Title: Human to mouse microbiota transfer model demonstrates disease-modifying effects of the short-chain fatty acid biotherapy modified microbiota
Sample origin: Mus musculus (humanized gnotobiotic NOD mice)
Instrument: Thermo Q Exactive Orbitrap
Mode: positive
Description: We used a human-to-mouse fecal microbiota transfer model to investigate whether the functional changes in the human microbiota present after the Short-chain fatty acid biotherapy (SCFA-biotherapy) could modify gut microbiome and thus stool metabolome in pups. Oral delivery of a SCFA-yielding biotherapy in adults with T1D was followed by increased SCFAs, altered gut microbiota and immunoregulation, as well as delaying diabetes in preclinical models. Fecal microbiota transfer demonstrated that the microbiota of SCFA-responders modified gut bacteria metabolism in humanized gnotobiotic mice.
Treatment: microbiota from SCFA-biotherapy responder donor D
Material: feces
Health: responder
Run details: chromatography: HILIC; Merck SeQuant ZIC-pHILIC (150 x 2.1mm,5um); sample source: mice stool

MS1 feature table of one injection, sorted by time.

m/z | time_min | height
178.0715 | 14.09 | 2.4e6
218.1029 | 14.09 | 1.8e6
246.1087 | 14.11 | 2.7e6
474.1740 | 14.12 | 4.5e6
209.0927 | 14.12 | 3.8e6
661.9952 | 14.14 | 1.3e6
224.1134 | 14.15 | 5.0e6
276.1926 | 14.15 | 3.1e6
210.0977 | 14.15 | 2.5e6
233.0638 | 14.15 | 2.4e6
228.1082 | 14.15 | 1.6e6
347.1813 | 14.15 | 1.6e6
343.1475 | 14.15 | 1.4e6
337.1614 | 14.17 | 1.4e6
475.1763 | 14.17 | 1.1e6
406.2193 | 14.18 | 2.6e6
263.1241 | 14.18 | 2.1e6
189.0876 | 14.18 | 1.3e6
284.1605 | 14.18 | 1.0e6
219.1345 | 14.20 | 4.7e6
393.2501 | 14.20 | 2.3e6
245.1137 | 14.21 | 2.7e6
313.1371 | 14.21 | 1.7e6
277.1036 | 14.23 | 4.8e6
353.1711 | 14.23 | 1.4e6
317.0963 | 14.23 | 1.3e6
661.6615 | 14.23 | 1.2e6
345.1654 | 14.23 | 1.0e6
338.1574 | 14.26 | 2.7e6
258.2180 | 14.26 | 2.0e6
154.0979 | 14.26 | 1.5e6
233.1137 | 14.27 | 3.0e6
386.1922 | 14.29 | 1.7e6
285.1571 | 14.29 | 1.2e6
308.1344 | 14.30 | 4.0e6
278.1507 | 14.30 | 2.6e6
389.1674 | 14.30 | 2.4e6
271.1289 | 14.30 | 2.1e6
150.0588 | 14.30 | 1.6e6
150.0765 | 14.30 | 1.4e6
241.1186 | 14.30 | 1.2e6
426.1993 | 14.30 | 1.2e6
174.0878 | 14.32 | 4.0e6
190.1192 | 14.32 | 2.3e6
379.1832 | 14.32 | 2.1e6
133.0321 | 14.32 | 1.7e6
273.1085 | 14.33 | 2.1e6
371.1813 | 14.33 | 1.3e6
417.1902 | 14.33 | 1.1e6
384.2134 | 14.35 | 2.2e6
296.1972 | 14.35 | 1.3e6
401.1672 | 14.35 | 1.2e6
430.1830 | 14.35 | 1.1e6
311.1604 | 14.36 | 3.2e6
333.1423 | 14.36 | 9.9e5
352.1872 | 14.38 | 2.0e6
202.0716 | 14.38 | 2.0e6
329.1333 | 14.38 | 1.3e6
321.1297 | 14.38 | 1.3e6
302.1538 | 14.38 | 1.1e6
365.1060 | 14.38 | 1.1e6
350.1829 | 14.38 | 9.7e5
359.1578 | 14.39 | 2.0e6
398.2041 | 14.39 | 1.8e6
466.2307 | 14.41 | 1.4e6
287.1720 | 14.41 | 1.1e6
379.7177 | 14.41 | 1.0e6
227.0645 | 14.41 | 9.6e5
365.1822 | 14.43 | 3.0e6
332.1609 | 14.43 | 1.1e6
309.1293 | 14.44 | 4.7e6
381.1874 | 14.44 | 1.6e6
255.0978 | 14.44 | 1.0e6
236.1862 | 14.46 | 2.9e6
329.1708 | 14.46 | 2.7e6
218.1504 | 14.46 | 1.0e6
121.0691 | 14.47 | 2.5e6
279.1559 | 14.47 | 2.3e6
446.1523 | 14.47 | 1.6e6
317.1938 | 14.47 | 1.4e6
206.0860 | 14.47 | 1.0e6
419.1779 | 14.47 | 1.0e6
472.1588 | 14.47 | 9.7e5
249.1451 | 14.49 | 3.0e6
208.0723 | 14.49 | 2.7e6
144.0658 | 14.49 | 1.5e6
324.1557 | 14.49 | 1.4e6
462.1839 | 14.49 | 1.2e6
178.0592 | 14.49 | 1.2e6
308.1541 | 14.50 | 3.1e6
300.1322 | 14.50 | 2.3e6
161.0924 | 14.50 | 2.1e6
337.2129 | 14.50 | 1.5e6
166.0867 | 14.50 | 1.3e6
266.0963 | 14.50 | 1.2e6
218.0664 | 14.50 | 9.7e5
251.1120 | 14.52 | 4.0e6
222.1341 | 14.52 | 1.5e6
355.1868 | 14.52 | 1.4e6
410.2043 | 14.52 | 1.1e6
313.1152 | 14.53 | 2.6e6
457.2526 | 14.53 | 2.3e6
204.0565 | 14.53 | 1.3e6
349.1609 | 14.53 | 1.0e6
268.1032 | 14.55 | 4.5e6
110.0714 | 14.55 | 4.3e6
125.0762 | 14.55 | 3.8e6
165.0885 | 14.55 | 2.8e6
560.7115 | 14.55 | 2.4e6
421.1456 | 14.55 | 2.1e6
473.1770 | 14.55 | 1.3e6
157.0742 | 14.55 | 1.1e6
302.1704 | 14.56 | 2.5e6
256.0817 | 14.56 | 2.4e6
432.1727 | 14.56 | 2.1e6
228.0983 | 14.56 | 1.2e6
234.1089 | 14.58 | 1.5e6
292.1396 | 14.59 | 1.5e6
343.1979 | 14.61 | 3.0e6
253.1193 | 14.61 | 2.1e6
289.1878 | 14.61 | 1.8e6
311.1232 | 14.61 | 1.1e6
244.0932 | 14.61 | 1.0e6
230.1145 | 14.62 | 4.3e6
178.1080 | 14.62 | 3.1e6
304.1390 | 14.62 | 1.0e6
431.1656 | 14.64 | 1.8e6
453.2085 | 14.64 | 1.8e6
293.1712 | 14.64 | 1.5e6
312.1559 | 14.64 | 1.1e6
272.1123 | 14.64 | 1.1e6
398.1928 | 14.65 | 1.4e6
148.0417 | 14.65 | 1.2e6
129.0661 | 14.67 | 5.1e6
180.0871 | 14.67 | 3.6e6
236.0769 | 14.67 | 1.1e6
204.0984 | 14.68 | 3.5e6
303.1386 | 14.68 | 2.9e6
241.1298 | 14.68 | 2.8e6
194.1029 | 14.68 | 1.0e6
363.1526 | 14.68 | 1.0e6
385.1246 | 14.70 | 1.9e6
448.1932 | 14.70 | 1.8e6
427.1831 | 14.70 | 1.6e6
319.1980 | 14.70 | 9.7e5
278.1236 | 14.71 | 4.9e6
203.1033 | 14.71 | 4.0e6
396.1888 | 14.71 | 1.4e6
309.1656 | 14.71 | 1.1e6
346.1612 | 14.71 | 1.0e6
216.0982 | 14.71 | 9.7e5
220.0821 | 14.73 | 3.4e6
257.1133 | 14.73 | 2.3e6
373.1614 | 14.73 | 1.2e6
295.1655 | 14.73 | 1.1e6
129.1025 | 14.73 | 9.8e5
364.1880 | 14.74 | 1.8e6
412.1829 | 14.74 | 1.1e6
366.2050 | 14.74 | 9.9e5
91.0584 | 14.76 | 2.1e6
331.1261 | 14.78 | 3.7e6
270.1192 | 14.78 | 1.5e6
420.1991 | 14.78 | 1.1e6
94.0621 | 14.79 | 4.6e6
271.1045 | 14.79 | 3.9e6
148.0445 | 14.81 | 1.8e6
400.2101 | 14.81 | 1.5e6
410.1662 | 14.82 | 1.7e6
300.1194 | 14.82 | 1.5e6
148.0774 | 14.82 | 1.4e6
318.1494 | 14.82 | 1.1e6
529.2624 | 14.82 | 1.1e6
335.1570 | 14.84 | 2.3e6
315.1545 | 14.84 | 2.2e6
282.1566 | 14.84 | 1.1e6
259.1403 | 14.85 | 3.0e6
314.1352 | 14.85 | 1.4e6
227.0345 | 14.85 | 1.2e6
206.1028 | 14.87 | 5.2e6
417.1988 | 14.87 | 4.0e6
367.2230 | 14.87 | 1.8e6
112.0507 | 14.87 | 1.8e6
236.6424 | 14.87 | 1.4e6
292.0855 | 14.87 | 1.3e6
120.0447 | 14.87 | 1.2e6
395.2295 | 14.87 | 1.1e6
256.1182 | 14.87 | 1.0e6
154.0746 | 14.88 | 4.1e6
247.0929 | 14.88 | 3.6e6
170.0428 | 14.88 | 3.2e6
316.1874 | 14.88 | 1.8e6
321.1818 | 14.88 | 1.1e6
302.0988 | 14.88 | 1.0e6
310.1137 | 14.90 | 5.2e6
230.0961 | 14.90 | 3.3e6
149.0580 | 14.90 | 1.8e6
361.1727 | 14.90 | 1.4e6
132.0544 | 14.90 | 9.9e5
148.0511 | 14.91 | 3.2e6
148.0732 | 14.91 | 3.1e6
